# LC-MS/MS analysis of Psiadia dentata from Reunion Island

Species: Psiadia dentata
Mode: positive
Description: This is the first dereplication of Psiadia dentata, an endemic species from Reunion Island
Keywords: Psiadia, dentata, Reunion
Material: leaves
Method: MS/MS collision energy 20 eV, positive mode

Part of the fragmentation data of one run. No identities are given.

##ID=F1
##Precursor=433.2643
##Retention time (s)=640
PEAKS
55.054 = 7%
83.049 = 77%
101.060 = 34%
111.081 = 11%
161.132 = 16%
190.122 = 7%
201.164 = 14%
203.107 = 19%
229.159 = 11%
231.138 = 14%
239.142 = 8%
255.137 = 8%
257.154 = 60%
258.156 = 10%
269.190 = 16%
275.164 = 81%
276.167 = 15%
285.184 = 23%
287.200 = 16%
296.200 = 15%
297.185 = 60%
298.188 = 13%
303.195 = 38%
313.179 = 7%
314.211 = 8%
315.195 = 100%
316.199 = 21%
333.205 = 21%

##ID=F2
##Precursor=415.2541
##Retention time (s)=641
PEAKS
55.054 = 6%
83.049 = 32%
107.085 = 6%
110.060 = 5%
138.092 = 7%
145.101 = 8%
152.107 = 15%
159.117 = 6%
190.123 = 66%
191.126 = 11%
199.148 = 6%
204.138 = 5%
213.164 = 8%
216.139 = 11%
218.154 = 16%
254.154 = 7%
256.169 = 39%
257.154 = 7%
257.173 = 8%
285.185 = 6%
286.216 = 31%
287.219 = 7%
296.201 = 100%
297.186 = 10%
297.204 = 25%
314.212 = 25%
315.195 = 14%
315.214 = 8%

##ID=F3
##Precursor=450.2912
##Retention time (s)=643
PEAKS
55.054 = 6%
83.049 = 27%
101.060 = 61%
111.081 = 5%
161.132 = 6%
201.163 = 6%
205.159 = 4%
229.159 = 5%
231.138 = 9%
257.154 = 23%
269.190 = 6%
275.164 = 100%
276.168 = 19%
285.185 = 6%
287.200 = 10%
295.169 = 5%
297.185 = 12%
301.070 = 5%
303.195 = 29%
304.199 = 5%
313.180 = 8%
315.195 = 52%
316.199 = 10%
333.206 = 37%
334.209 = 7%

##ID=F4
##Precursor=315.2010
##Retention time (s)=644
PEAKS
81.069 = 10%
95.086 = 20%
105.070 = 8%
107.086 = 14%
109.101 = 21%
119.085 = 12%
121.101 = 9%
133.101 = 21%
145.101 = 22%
147.117 = 16%
159.117 = 27%
173.133 = 13%
185.132 = 9%
187.149 = 11%
199.149 = 8%
201.164 = 100%
202.167 = 14%
205.159 = 12%
211.148 = 9%
241.194 = 20%
251.180 = 16%
257.153 = 35%
269.190 = 29%
271.168 = 12%
287.200 = 16%
297.184 = 34%
312.325 = 29%
313.328 = 9%

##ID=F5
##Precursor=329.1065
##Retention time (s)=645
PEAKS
314.078 = 17%
315.082 = 3%
329.102 = 100%

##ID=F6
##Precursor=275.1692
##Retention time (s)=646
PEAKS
81.070 = 7%
83.049 = 7%
93.070 = 7%
95.086 = 7%
105.070 = 7%
107.086 = 7%
109.101 = 6%
119.085 = 7%
133.101 = 9%
147.116 = 7%
157.017 = 6%
159.116 = 10%
161.132 = 22%
167.073 = 6%
170.997 = 7%
175.027 = 11%
180.080 = 15%
181.087 = 16%
189.006 = 14%
193.038 = 23%
194.021 = 9%
195.054 = 7%
201.163 = 10%
209.045 = 100%
210.048 = 9%
231.137 = 6%
271.048 = 7%
273.138 = 20%

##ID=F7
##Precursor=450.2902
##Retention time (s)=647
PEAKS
83.049 = 62%
101.059 = 19%
145.122 = 24%
159.116 = 15%
163.133 = 32%
207.101 = 18%
217.106 = 19%
217.159 = 27%
233.117 = 20%
255.138 = 18%
255.158 = 16%
257.153 = 20%
273.149 = 19%
273.168 = 16%
275.163 = 20%
279.159 = 15%
285.185 = 34%
295.169 = 19%
297.185 = 27%
301.070 = 29%
303.194 = 20%
313.179 = 100%
314.182 = 31%
315.193 = 32%
317.195 = 34%
331.189 = 45%
332.192 = 14%
431.242 = 20%

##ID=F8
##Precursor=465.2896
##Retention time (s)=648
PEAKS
83.049 = 36%
101.060 = 34%
111.080 = 21%
257.153 = 28%
273.148 = 30%
275.163 = 31%
285.184 = 24%
287.163 = 15%
287.200 = 17%
289.180 = 19%
297.184 = 41%
299.200 = 18%
303.195 = 14%
307.190 = 91%
308.193 = 17%
313.180 = 18%
315.195 = 69%
316.198 = 12%
317.209 = 18%
329.210 = 22%
333.206 = 23%
335.221 = 54%
336.224 = 12%
345.206 = 41%
346.209 = 11%
347.221 = 100%
348.224 = 20%
365.233 = 21%

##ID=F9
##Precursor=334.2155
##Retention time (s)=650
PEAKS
81.069 = 15%
95.086 = 27%
107.086 = 19%
109.101 = 15%
111.079 = 21%
119.086 = 24%
121.101 = 38%
133.101 = 22%
145.101 = 24%
147.117 = 17%
159.116 = 35%
161.132 = 49%
187.148 = 19%
189.163 = 22%
199.148 = 19%
201.163 = 29%
231.138 = 21%
257.153 = 47%
265.107 = 100%
269.190 = 18%
275.164 = 61%
285.183 = 31%
287.200 = 21%
297.183 = 26%
303.195 = 22%
315.194 = 46%
331.107 = 23%
332.331 = 60%

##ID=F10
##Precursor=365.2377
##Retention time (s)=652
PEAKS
81.070 = 8%
95.085 = 13%
107.085 = 10%
109.101 = 10%
111.081 = 37%
121.101 = 10%
133.101 = 8%
147.117 = 9%
149.132 = 13%
175.148 = 12%
211.148 = 10%
215.179 = 9%
257.153 = 34%
269.190 = 13%
275.164 = 29%
285.184 = 12%
289.179 = 10%
297.184 = 29%
303.195 = 9%
307.190 = 100%
308.194 = 17%
315.195 = 32%
329.211 = 8%
333.205 = 10%
335.222 = 63%
336.225 = 15%
347.221 = 63%
348.225 = 14%

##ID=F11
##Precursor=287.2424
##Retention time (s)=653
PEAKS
81.070 = 52%
83.049 = 35%
93.069 = 33%
95.086 = 91%
105.070 = 34%
107.085 = 61%
109.101 = 54%
119.086 = 66%
121.101 = 68%
123.117 = 33%
131.085 = 37%
133.101 = 56%
135.117 = 42%
145.101 = 53%
147.117 = 57%
149.132 = 41%
159.116 = 52%
161.133 = 59%
173.133 = 37%
180.081 = 76%
181.087 = 56%
193.038 = 50%
201.163 = 40%
213.164 = 100%
229.195 = 36%
231.174 = 70%
253.194 = 47%
271.206 = 94%

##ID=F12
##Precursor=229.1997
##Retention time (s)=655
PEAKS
55.054 = 39%
67.053 = 16%
69.070 = 16%
81.069 = 30%
83.049 = 18%
83.087 = 18%
93.069 = 38%
95.085 = 100%
105.070 = 26%
107.085 = 20%
109.101 = 88%
119.086 = 27%
121.102 = 28%
131.084 = 28%
133.101 = 32%
134.962 = 15%
135.117 = 22%
145.102 = 23%
147.116 = 24%
157.102 = 23%
159.116 = 27%
171.116 = 23%
173.131 = 20%
181.975 = 23%
184.099 = 32%
187.148 = 20%
193.038 = 15%
213.164 = 42%

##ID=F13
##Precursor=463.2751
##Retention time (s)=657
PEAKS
83.049 = 37%
111.080 = 18%
201.163 = 18%
241.158 = 21%
257.152 = 19%
259.169 = 19%
273.147 = 55%
285.184 = 44%
287.164 = 29%
287.198 = 18%
289.180 = 18%
295.171 = 26%
297.185 = 38%
299.199 = 51%
305.172 = 31%
313.180 = 57%
315.193 = 59%
317.210 = 25%
327.194 = 28%
329.211 = 21%
331.188 = 18%
333.205 = 29%
335.221 = 24%
345.205 = 100%
346.208 = 23%
347.220 = 32%
363.216 = 35%
399.254 = 24%

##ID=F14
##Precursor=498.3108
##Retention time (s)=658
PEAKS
55.054 = 15%
81.070 = 63%
83.049 = 100%
84.052 = 4%
95.085 = 4%
137.132 = 42%
138.136 = 4%
227.091 = 37%
309.132 = 5%
315.195 = 6%
327.143 = 67%
328.146 = 11%
415.247 = 5%
447.271 = 7%

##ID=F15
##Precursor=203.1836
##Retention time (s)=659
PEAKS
69.069 = 4%
81.070 = 5%
93.070 = 6%
95.085 = 21%
105.069 = 13%
107.085 = 17%
109.101 = 14%
119.086 = 9%
121.101 = 9%
133.101 = 14%
145.101 = 6%
147.117 = 100%
148.120 = 15%
159.117 = 7%
161.133 = 6%

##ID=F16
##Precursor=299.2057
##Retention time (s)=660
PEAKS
55.054 = 30%
81.070 = 83%
83.049 = 42%
95.085 = 66%
107.085 = 35%
109.101 = 55%
119.085 = 59%
121.101 = 29%
131.085 = 27%
133.101 = 73%
135.117 = 33%
145.101 = 46%
147.080 = 52%
147.117 = 57%
149.131 = 36%
159.117 = 52%
161.096 = 38%
161.132 = 47%
173.132 = 27%
175.027 = 31%
193.038 = 78%
199.147 = 33%
201.164 = 53%
223.149 = 28%
241.159 = 100%
243.173 = 36%
281.189 = 46%
297.185 = 31%

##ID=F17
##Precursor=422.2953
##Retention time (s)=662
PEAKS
111.081 = 4%
171.138 = 15%
259.169 = 100%
260.172 = 16%
287.200 = 36%
288.204 = 6%
299.201 = 33%
300.204 = 6%
317.211 = 16%

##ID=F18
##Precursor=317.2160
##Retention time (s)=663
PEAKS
81.070 = 16%
93.069 = 16%
95.086 = 26%
107.086 = 28%
109.101 = 33%
111.044 = 55%
111.081 = 19%
119.086 = 24%
121.101 = 30%
133.101 = 36%
135.116 = 14%
145.101 = 20%
147.116 = 19%
159.117 = 23%
161.133 = 16%
173.132 = 14%
191.107 = 13%
197.132 = 19%
199.148 = 30%
205.122 = 15%
213.163 = 20%
241.158 = 28%
259.169 = 100%
260.173 = 19%
281.190 = 14%
287.200 = 42%
299.200 = 50%
315.085 = 33%

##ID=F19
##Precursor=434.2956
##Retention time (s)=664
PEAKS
83.049 = 49%
101.060 = 9%
133.101 = 5%
149.132 = 7%
201.163 = 4%
241.159 = 4%
257.152 = 5%
259.169 = 67%
260.172 = 12%
281.190 = 5%
287.200 = 32%
288.203 = 6%
289.215 = 6%
297.184 = 4%
299.200 = 74%
300.203 = 14%
315.195 = 7%
317.210 = 100%
318.214 = 20%
399.252 = 8%

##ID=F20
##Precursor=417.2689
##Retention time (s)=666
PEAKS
55.054 = 7%
83.049 = 94%
95.085 = 10%
101.060 = 16%
109.101 = 16%
111.044 = 12%
133.101 = 15%
147.117 = 6%
159.117 = 7%
171.138 = 13%
191.107 = 8%
199.148 = 9%
201.164 = 16%
205.123 = 11%
213.163 = 7%
241.158 = 8%
257.153 = 9%
259.169 = 93%
260.173 = 13%
281.190 = 9%
287.200 = 32%
289.216 = 7%
297.184 = 7%
299.200 = 100%
300.204 = 17%
315.196 = 8%
317.211 = 57%
318.215 = 11%

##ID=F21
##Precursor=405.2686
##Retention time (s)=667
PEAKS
83.049 = 13%
101.060 = 21%
109.101 = 10%
133.101 = 10%
145.102 = 8%
147.118 = 8%
171.138 = 100%
172.141 = 18%
191.108 = 15%
195.121 = 10%
199.147 = 7%
201.162 = 8%
217.123 = 8%
219.138 = 8%
227.179 = 10%
229.158 = 7%
231.138 = 7%
245.189 = 11%
257.153 = 7%
267.209 = 11%
284.208 = 8%
285.222 = 29%
287.199 = 14%
297.185 = 19%
298.188 = 7%
303.230 = 17%
315.196 = 10%
402.286 = 8%

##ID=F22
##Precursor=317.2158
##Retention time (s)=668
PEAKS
67.054 = 13%
81.070 = 29%
93.070 = 35%
95.085 = 33%
105.070 = 19%
107.085 = 35%
109.101 = 29%
111.044 = 96%
119.085 = 29%
121.101 = 31%
123.117 = 12%
133.101 = 41%
135.117 = 13%
145.101 = 20%
147.117 = 22%
159.117 = 26%
161.132 = 12%
165.091 = 13%
197.132 = 21%
199.148 = 49%
201.163 = 13%
213.164 = 26%
241.158 = 35%
259.169 = 100%
260.172 = 15%
287.200 = 28%
299.201 = 34%
317.211 = 11%

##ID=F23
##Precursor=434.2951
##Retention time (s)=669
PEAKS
83.049 = 20%
101.060 = 10%
109.101 = 4%
257.153 = 6%
259.169 = 95%
260.172 = 16%
287.200 = 35%
288.204 = 6%
289.216 = 7%
299.201 = 72%
300.204 = 15%
315.195 = 6%
317.211 = 100%
318.215 = 20%

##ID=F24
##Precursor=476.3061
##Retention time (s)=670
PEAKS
55.054 = 4%
59.060 = 4%
83.049 = 34%
227.179 = 5%
255.210 = 9%
257.154 = 5%
259.169 = 100%
260.172 = 18%
283.205 = 15%
285.221 = 5%
287.200 = 31%
288.203 = 5%
297.184 = 6%
299.200 = 46%
300.203 = 8%
315.195 = 15%
317.210 = 52%
318.214 = 11%
415.247 = 5%

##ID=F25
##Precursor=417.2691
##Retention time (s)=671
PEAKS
55.054 = 8%
83.049 = 37%
101.060 = 6%
109.101 = 5%
111.080 = 5%
133.101 = 5%
171.138 = 6%
191.107 = 5%
205.122 = 6%
217.122 = 6%
257.153 = 8%
259.169 = 100%
260.172 = 17%
287.200 = 37%
288.203 = 7%
297.185 = 7%
299.200 = 29%
300.203 = 6%
315.195 = 5%
317.210 = 8%

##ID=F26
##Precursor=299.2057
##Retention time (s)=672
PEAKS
81.033 = 25%
81.070 = 14%
93.070 = 11%
95.049 = 41%
95.086 = 22%
97.065 = 22%
105.070 = 12%
107.086 = 13%
109.101 = 17%
119.085 = 15%
133.101 = 19%
145.101 = 11%
147.081 = 11%
147.117 = 14%
149.096 = 13%
149.132 = 40%
159.117 = 14%
161.132 = 42%
189.164 = 15%
199.148 = 14%
201.164 = 16%
207.174 = 10%
225.164 = 23%
243.174 = 100%
244.177 = 14%
255.211 = 11%
265.194 = 10%
283.206 = 39%

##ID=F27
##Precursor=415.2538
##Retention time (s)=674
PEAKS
55.054 = 22%
83.049 = 100%
84.052 = 5%
95.085 = 4%
101.060 = 6%
109.101 = 4%
111.081 = 4%
133.101 = 5%
191.106 = 6%
205.122 = 6%
217.122 = 5%
257.153 = 9%
259.169 = 70%
260.172 = 13%
287.200 = 30%
288.203 = 6%
297.184 = 10%
299.200 = 25%
300.204 = 5%
315.195 = 8%
317.211 = 5%

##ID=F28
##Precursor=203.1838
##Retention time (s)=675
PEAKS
55.055 = 5%
67.055 = 4%
69.070 = 13%
81.070 = 24%
91.054 = 10%
93.070 = 15%
95.085 = 44%
105.070 = 76%
106.073 = 7%
107.085 = 20%
109.101 = 26%
119.086 = 39%
120.089 = 6%
121.101 = 31%
123.116 = 13%
131.085 = 5%
133.101 = 40%
135.117 = 7%
145.101 = 13%
147.117 = 100%
148.121 = 12%
155.974 = 5%
159.117 = 14%
160.125 = 8%
161.132 = 41%
162.136 = 8%
175.148 = 7%
201.165 = 5%

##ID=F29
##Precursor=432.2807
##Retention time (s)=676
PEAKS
83.049 = 22%
111.080 = 4%
191.106 = 8%
217.122 = 5%
219.138 = 4%
257.153 = 10%
259.169 = 100%
260.173 = 18%
287.201 = 37%
288.204 = 7%
297.185 = 17%
299.201 = 30%
300.204 = 6%
315.195 = 13%
317.211 = 17%

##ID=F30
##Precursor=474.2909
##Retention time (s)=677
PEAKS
83.049 = 4%
257.153 = 4%
259.169 = 100%
260.173 = 17%
287.201 = 30%
288.204 = 6%
297.185 = 4%
299.201 = 32%
300.204 = 7%
317.211 = 23%
318.214 = 5%

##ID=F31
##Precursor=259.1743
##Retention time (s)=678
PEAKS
79.054 = 20%
81.070 = 29%
91.054 = 18%
93.070 = 66%
95.086 = 26%
105.070 = 25%
107.086 = 100%
111.044 = 11%
117.070 = 9%
119.085 = 19%
121.101 = 23%
125.060 = 12%
131.085 = 11%
133.101 = 10%
145.101 = 12%
157.101 = 9%
159.117 = 10%
161.132 = 12%
165.091 = 14%
177.091 = 17%
179.107 = 9%
189.091 = 16%
191.107 = 21%
201.164 = 10%
203.107 = 46%
213.164 = 11%
217.122 = 19%
241.158 = 19%

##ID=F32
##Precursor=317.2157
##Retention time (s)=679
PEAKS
81.070 = 8%
93.070 = 8%
95.086 = 12%
105.070 = 6%
107.086 = 12%
109.101 = 10%
111.081 = 32%
119.086 = 7%
121.101 = 12%
133.101 = 11%
191.107 = 9%
203.107 = 10%
205.122 = 13%
217.122 = 14%
219.138 = 6%
231.138 = 6%
257.154 = 8%
259.169 = 100%
260.172 = 19%
287.201 = 55%
288.204 = 10%
299.201 = 28%
300.204 = 6%

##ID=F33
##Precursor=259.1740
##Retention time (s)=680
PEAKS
79.054 = 10%
81.070 = 19%
91.054 = 7%
93.070 = 26%
95.085 = 16%
105.070 = 22%
107.086 = 47%
109.101 = 13%
119.086 = 17%
121.101 = 21%
123.117 = 7%
131.085 = 9%
133.101 = 13%
145.101 = 16%
147.117 = 9%
149.132 = 8%
157.101 = 9%
159.117 = 16%
161.132 = 10%
177.091 = 7%
185.133 = 9%
191.107 = 9%
199.147 = 8%
201.164 = 100%
202.167 = 16%
203.107 = 15%
241.159 = 8%
241.195 = 20%

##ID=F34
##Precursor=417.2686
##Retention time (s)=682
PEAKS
55.054 = 8%
57.070 = 9%
83.049 = 36%
95.085 = 11%
107.085 = 11%
145.101 = 13%
147.117 = 7%
153.091 = 8%
159.117 = 8%
171.138 = 14%
191.107 = 68%
192.111 = 9%
193.122 = 7%
205.122 = 12%
217.122 = 39%
219.138 = 36%
231.138 = 25%
241.122 = 10%
255.138 = 13%
257.154 = 46%
258.157 = 10%
259.169 = 30%
287.200 = 34%
297.185 = 100%
298.188 = 25%
299.200 = 11%
315.196 = 37%
316.198 = 8%

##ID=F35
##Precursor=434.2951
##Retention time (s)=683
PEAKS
55.054 = 8%
81.070 = 4%
83.049 = 36%
95.085 = 7%
107.086 = 7%
145.101 = 6%
191.107 = 46%
192.110 = 8%
205.122 = 7%
217.122 = 25%
218.126 = 5%
219.138 = 23%
231.138 = 10%
235.133 = 13%
241.122 = 7%
255.138 = 9%
257.154 = 41%
258.156 = 9%
259.169 = 15%
269.153 = 4%
287.201 = 37%
288.204 = 8%
297.185 = 100%
298.188 = 29%
299.198 = 6%
315.195 = 74%
316.199 = 20%
415.249 = 9%

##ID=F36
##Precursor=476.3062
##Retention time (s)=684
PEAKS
55.054 = 6%
83.049 = 29%
191.107 = 37%
205.122 = 6%
217.123 = 17%
219.138 = 17%
231.138 = 7%
235.133 = 15%
255.137 = 7%
255.210 = 7%
257.153 = 40%
258.157 = 8%
259.168 = 14%
261.185 = 5%
265.195 = 5%
273.222 = 7%
283.206 = 23%
287.200 = 39%
288.203 = 7%
297.185 = 100%
298.188 = 26%
299.198 = 8%
301.215 = 20%
315.195 = 91%
316.199 = 21%
317.209 = 5%
401.268 = 7%
415.247 = 13%

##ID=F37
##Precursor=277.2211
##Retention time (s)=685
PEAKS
81.070 = 5%
93.070 = 4%
95.085 = 8%
105.070 = 7%
107.085 = 7%
109.101 = 6%
111.080 = 11%
119.085 = 6%
121.101 = 8%
133.101 = 7%
145.101 = 11%
147.117 = 5%
159.117 = 12%
161.132 = 11%
173.132 = 6%
185.132 = 6%
189.164 = 4%
199.148 = 8%
201.163 = 100%
202.167 = 18%
209.044 = 15%
219.174 = 8%
229.195 = 10%
231.210 = 9%
241.195 = 25%
242.199 = 5%
259.205 = 38%
260.208 = 7%

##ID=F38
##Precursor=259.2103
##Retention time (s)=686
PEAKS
81.070 = 12%
93.070 = 12%
95.085 = 16%
105.070 = 20%
107.086 = 19%
109.101 = 10%
119.086 = 9%
121.101 = 13%
123.117 = 6%
131.085 = 5%
133.101 = 8%
135.117 = 4%
145.101 = 11%
147.117 = 7%
159.117 = 11%
161.132 = 6%
171.117 = 4%
173.132 = 5%
185.132 = 7%
199.148 = 9%
201.164 = 100%
202.167 = 20%
231.210 = 4%
241.195 = 25%
242.199 = 5%

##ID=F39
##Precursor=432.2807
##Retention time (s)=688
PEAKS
83.049 = 8%
133.101 = 5%
147.116 = 6%
191.106 = 14%
201.162 = 4%
217.123 = 8%
219.137 = 7%
235.133 = 4%
255.174 = 5%
257.153 = 16%
259.169 = 100%
260.171 = 6%
271.170 = 5%
281.189 = 9%
285.185 = 4%
287.200 = 40%
297.185 = 31%
298.187 = 6%
299.200 = 42%
300.204 = 6%
301.215 = 5%
315.196 = 25%
316.198 = 5%
317.211 = 20%
344.261 = 5%
399.254 = 6%

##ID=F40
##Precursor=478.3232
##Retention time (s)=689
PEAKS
83.049 = 11%
109.101 = 9%
191.107 = 47%
201.164 = 9%
217.123 = 14%
219.138 = 20%
227.180 = 10%
231.138 = 9%
245.190 = 17%
257.153 = 43%
259.169 = 71%
260.172 = 16%
283.206 = 9%
285.220 = 21%
287.200 = 58%
288.204 = 11%
297.185 = 100%
298.188 = 26%
299.201 = 79%
300.202 = 17%
301.215 = 25%
303.232 = 19%
315.195 = 82%
316.198 = 23%
317.211 = 28%
318.217 = 9%
361.238 = 9%
399.251 = 9%

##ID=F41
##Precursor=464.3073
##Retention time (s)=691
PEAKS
83.049 = 54%
101.059 = 16%
201.164 = 14%
205.159 = 16%
231.138 = 62%
257.153 = 38%
259.169 = 15%
269.190 = 18%
271.169 = 16%
285.184 = 26%
287.163 = 12%
287.200 = 27%
289.179 = 100%
290.183 = 18%
295.170 = 10%
297.184 = 43%
301.215 = 15%
313.180 = 18%
315.196 = 55%
316.198 = 10%
317.211 = 47%
318.215 = 11%
327.195 = 20%
329.211 = 55%
330.214 = 13%
345.205 = 19%
347.221 = 63%
348.225 = 13%

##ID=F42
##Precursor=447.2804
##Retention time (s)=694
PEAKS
101.060 = 14%
109.101 = 13%
111.080 = 23%
161.133 = 11%
201.164 = 31%
211.148 = 11%
229.159 = 17%
231.138 = 89%
232.142 = 13%
241.195 = 16%
243.174 = 10%
251.180 = 15%
257.154 = 61%
259.169 = 21%
269.190 = 29%
271.169 = 31%
285.185 = 29%
287.200 = 32%
289.180 = 100%
290.184 = 16%
297.185 = 53%
298.188 = 12%
301.216 = 15%
315.196 = 39%
317.211 = 56%
329.211 = 71%
330.214 = 15%
347.222 = 38%

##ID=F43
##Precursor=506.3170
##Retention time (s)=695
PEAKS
59.060 = 5%
111.080 = 7%
201.163 = 7%
205.159 = 6%
229.159 = 6%
231.138 = 53%
232.141 = 8%
257.153 = 29%
259.168 = 8%
269.190 = 12%
271.169 = 10%
285.184 = 10%
287.201 = 20%
289.180 = 100%
290.183 = 19%
297.185 = 25%
298.188 = 5%
299.200 = 6%
301.216 = 10%
315.195 = 38%
316.197 = 9%
317.211 = 46%
318.214 = 8%
319.227 = 8%
329.211 = 48%
330.214 = 11%
347.221 = 72%
348.225 = 15%

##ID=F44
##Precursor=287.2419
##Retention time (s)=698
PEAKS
81.070 = 24%
93.070 = 20%
95.085 = 37%
105.070 = 16%
107.086 = 28%
109.101 = 37%
119.085 = 20%
121.101 = 25%
123.117 = 20%
133.101 = 33%
135.117 = 34%
145.101 = 17%
147.117 = 30%
149.132 = 25%
159.117 = 20%
161.132 = 36%
173.132 = 18%
175.148 = 45%
180.081 = 66%
181.088 = 70%
187.148 = 23%
213.164 = 23%
227.179 = 19%
229.195 = 100%
230.198 = 20%
259.242 = 18%
269.226 = 100%
270.229 = 17%

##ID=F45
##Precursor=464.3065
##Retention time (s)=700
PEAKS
83.049 = 5%
101.060 = 7%
175.148 = 5%
229.195 = 100%
230.198 = 17%
257.226 = 21%
258.229 = 5%
269.227 = 24%
270.230 = 5%
287.237 = 63%
288.240 = 14%
299.200 = 4%

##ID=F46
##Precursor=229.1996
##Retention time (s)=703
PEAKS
67.054 = 7%
79.054 = 12%
81.070 = 34%
91.054 = 14%
93.070 = 38%
95.085 = 53%
105.070 = 33%
107.085 = 37%
109.101 = 21%
117.070 = 5%
119.085 = 20%
121.101 = 22%
131.085 = 13%
133.101 = 50%
134.105 = 6%
135.117 = 29%
145.101 = 21%
147.117 = 100%
148.120 = 12%
149.132 = 8%
159.117 = 45%
160.120 = 6%
161.132 = 10%
173.132 = 61%
174.136 = 8%
186.140 = 7%
187.147 = 20%
201.163 = 8%

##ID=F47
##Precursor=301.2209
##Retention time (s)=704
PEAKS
89.059 = 44%
95.085 = 34%
107.086 = 44%
109.101 = 38%
119.085 = 37%
121.102 = 37%
131.085 = 31%
133.101 = 35%
145.100 = 36%
147.116 = 100%
149.131 = 42%
159.116 = 40%
161.132 = 51%
175.149 = 65%
185.132 = 36%
187.149 = 36%
201.162 = 46%
203.179 = 95%
225.162 = 40%
227.179 = 44%
241.159 = 38%
243.174 = 40%
245.190 = 31%
259.208 = 33%
285.220 = 48%
286.251 = 32%
287.234 = 41%
299.200 = 80%

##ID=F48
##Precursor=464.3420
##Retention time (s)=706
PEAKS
83.049 = 5%
95.085 = 6%
101.060 = 7%
161.132 = 4%
175.148 = 7%
203.179 = 5%
229.195 = 90%
230.199 = 17%
257.227 = 20%
258.229 = 4%
259.242 = 6%
269.226 = 40%
270.229 = 9%
285.220 = 7%
287.237 = 100%
288.241 = 21%

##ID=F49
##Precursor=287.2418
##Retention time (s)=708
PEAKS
81.070 = 29%
93.069 = 18%
95.086 = 36%
105.070 = 20%
107.086 = 28%
109.101 = 33%
119.086 = 20%
121.101 = 26%
123.117 = 18%
133.101 = 27%
135.117 = 33%
147.117 = 28%
149.132 = 26%
159.117 = 19%
161.133 = 32%
173.132 = 20%
175.148 = 36%
180.080 = 53%
181.088 = 51%
185.133 = 16%
187.148 = 17%
189.164 = 17%
199.148 = 19%
213.163 = 20%
227.180 = 19%
229.195 = 81%
269.226 = 100%
270.230 = 17%

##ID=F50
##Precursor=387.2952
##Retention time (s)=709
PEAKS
83.049 = 21%
95.085 = 10%
109.102 = 20%
121.101 = 11%
123.117 = 9%
135.116 = 11%
147.118 = 14%
149.133 = 10%
161.132 = 11%
173.131 = 11%
191.179 = 9%
217.158 = 9%
229.195 = 17%
241.158 = 25%
257.226 = 12%
269.190 = 8%
269.226 = 36%
273.120 = 14%
281.189 = 19%
285.220 = 12%
287.236 = 87%
288.241 = 15%
299.200 = 18%
300.234 = 9%
321.314 = 13%
338.341 = 84%
339.344 = 25%
385.243 = 100%

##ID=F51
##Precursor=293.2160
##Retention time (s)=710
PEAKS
81.071 = 41%
83.049 = 29%
95.085 = 44%
107.085 = 34%
119.085 = 50%
121.103 = 39%
133.101 = 46%
135.115 = 60%
139.005 = 30%
147.116 = 55%
159.118 = 41%
161.132 = 60%
175.028 = 56%
175.150 = 31%
185.134 = 46%
193.037 = 100%
201.165 = 29%
203.143 = 51%
209.046 = 69%
215.180 = 29%
217.037 = 34%
223.062 = 53%
235.049 = 35%
235.169 = 84%
243.172 = 47%
263.202 = 38%
275.200 = 56%
290.256 = 38%
